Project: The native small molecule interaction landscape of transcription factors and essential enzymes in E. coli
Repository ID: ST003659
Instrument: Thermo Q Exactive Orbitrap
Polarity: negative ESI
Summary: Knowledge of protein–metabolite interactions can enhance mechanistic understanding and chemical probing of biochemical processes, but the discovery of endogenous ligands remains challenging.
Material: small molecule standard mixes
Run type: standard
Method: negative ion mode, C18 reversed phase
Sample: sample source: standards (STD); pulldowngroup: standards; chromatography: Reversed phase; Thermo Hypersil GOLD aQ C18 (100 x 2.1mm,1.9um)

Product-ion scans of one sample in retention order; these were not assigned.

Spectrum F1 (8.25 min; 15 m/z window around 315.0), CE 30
Very strong, >50%: 311.2, 183.0. Strong, 20-50%: 312.2, 147.0, 175.0. Medium, 5-20%: 184.0, 57.0, 151.0, 87.0, 313.2, 99.0, 311.3, 178.9, 234.9, 119.0. Weak, <5%: 97.0, 62.0, 97.1, 253.0.

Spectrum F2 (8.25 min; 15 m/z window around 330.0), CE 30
Very strong, >50%: 325.2, 183.0. Strong, 20-50%: 327.3, 69.0, 326.2. Medium, 5-20%: 167.0, 328.3, 87.0, 184.0, 311.3, 131.0, 57.0, 281.0, 294.9, 147.0. Weak, <5%: 309.0, 329.3, 97.0, 59.0, 195.0.

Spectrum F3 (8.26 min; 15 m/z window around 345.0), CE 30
Very strong, >50%: 339.2, 183.0. Strong, 20-50%: 340.2, 147.0, 310.9, 131.0, 343.3, 339.3, 266.9. Medium, 5-20%: 87.0, 133.0, 220.9, 296.9, 324.9, 248.9, 184.0, 181.0, 175.0, 238.9, 57.0, 103.0, 119.0, 159.0, 275.0, 195.0, 161.0, 341.2, 97.1, 267.0, 339.3, 282.9, 83.0, 197.0, 247.0, 117.0, 344.3.

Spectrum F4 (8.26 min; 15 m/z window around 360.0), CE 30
Very strong, >50%: 147.0, 175.0. Strong, 20-50%: 131.0, 209.0, 339.0, 133.0, 220.9, 234.9, 159.0, 195.0, 311.0, 266.9, 161.0, 87.0. Medium, 5-20%: 310.9, 181.0, 57.0, 296.9, 253.0, 119.0, 280.9, 181.0, 288.9, 238.9, 276.9, 324.9, 103.0, 151.0, 353.3, 250.9, 97.0, 222.9, 292.9, 97.1, 248.9, 352.9.

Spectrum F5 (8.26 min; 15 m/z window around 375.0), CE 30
Very strong, >50%: 147.0, 175.0. Medium, 5-20%: 304.9, 131.0, 264.9, 103.0, 57.0, 87.0, 97.1, 220.9, 341.2, 266.9, 210.1, 133.0, 324.9, 196.9, 217.0, 310.9, 236.9, 119.0, 313.2, 369.2, 238.9, 219.0, 326.9, 296.9, 232.9, 117.0, 181.0, 59.0, 373.2, 234.9, 294.9, 311.2. Weak, <5%: 105.0, 191.0.

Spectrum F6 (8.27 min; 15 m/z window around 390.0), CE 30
Very strong, >50%: 131.0, 147.0, 175.0. Strong, 20-50%: 264.9, 103.0, 159.0, 236.9, 117.0, 133.0, 57.0, 369.2, 87.0, 161.0, 232.9, 164.9, 341.3, 234.9. Medium, 5-20%: 247.0, 326.9, 220.9, 119.0, 219.0, 262.9, 260.9, 325.2, 113.1, 275.0, 385.2, 205.0, 132.0, 233.0, 105.0, 97.1, 340.9, 136.9, 59.0.

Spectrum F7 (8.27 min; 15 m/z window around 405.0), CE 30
Very strong, >50%: 175.0, 147.0, 131.0. Strong, 20-50%: 159.0, 133.0. Medium, 5-20%: 103.0, 275.0, 288.9, 161.0, 119.0, 164.9, 276.9, 57.0, 87.0, 232.9, 248.9, 278.9, 132.0, 247.0, 117.0, 160.0, 136.9, 220.9, 97.1, 289.9. Weak, <5%: 231.0, 166.9.

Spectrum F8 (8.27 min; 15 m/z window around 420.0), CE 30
Very strong, >50%: 147.0, 175.0. Strong, 20-50%: 131.0. Medium, 5-20%: 133.0, 276.9, 304.9, 159.0, 161.0, 119.0, 288.9, 83.0, 248.9, 419.3.

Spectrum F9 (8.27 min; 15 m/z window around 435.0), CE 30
Very strong, >50%: 175.0, 147.0. Strong, 20-50%: 304.9. Medium, 5-20%: 119.0, 87.0, 264.9, 176.0. Weak, <5%: 57.0, 266.9, 220.9, 83.0.

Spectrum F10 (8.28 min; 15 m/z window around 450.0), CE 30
Very strong, >50%: 147.0, 131.0, 175.0, 234.9. Strong, 20-50%: 57.0, 339.0, 87.0, 264.9, 97.1, 103.0, 275.0, 159.0, 354.9, 236.9, 59.0, 253.0, 113.1, 119.0, 278.9, 382.9, 311.0, 250.9. Medium, 5-20%: 133.0, 325.2, 374.9, 117.0, 209.0, 99.0, 95.0, 283.3, 221.0, 204.9, 73.0, 259.0, 222.9, 238.9.

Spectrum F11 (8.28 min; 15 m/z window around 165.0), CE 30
Very strong, >50%: 69.0, 131.0, 103.0. Strong, 20-50%: 133.0. Medium, 5-20%: 105.0, 132.0, 87.0, 104.0, 119.0.

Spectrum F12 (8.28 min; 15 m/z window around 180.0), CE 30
Very strong, >50%: 147.0, 119.0. Medium, 5-20%: 175.0.
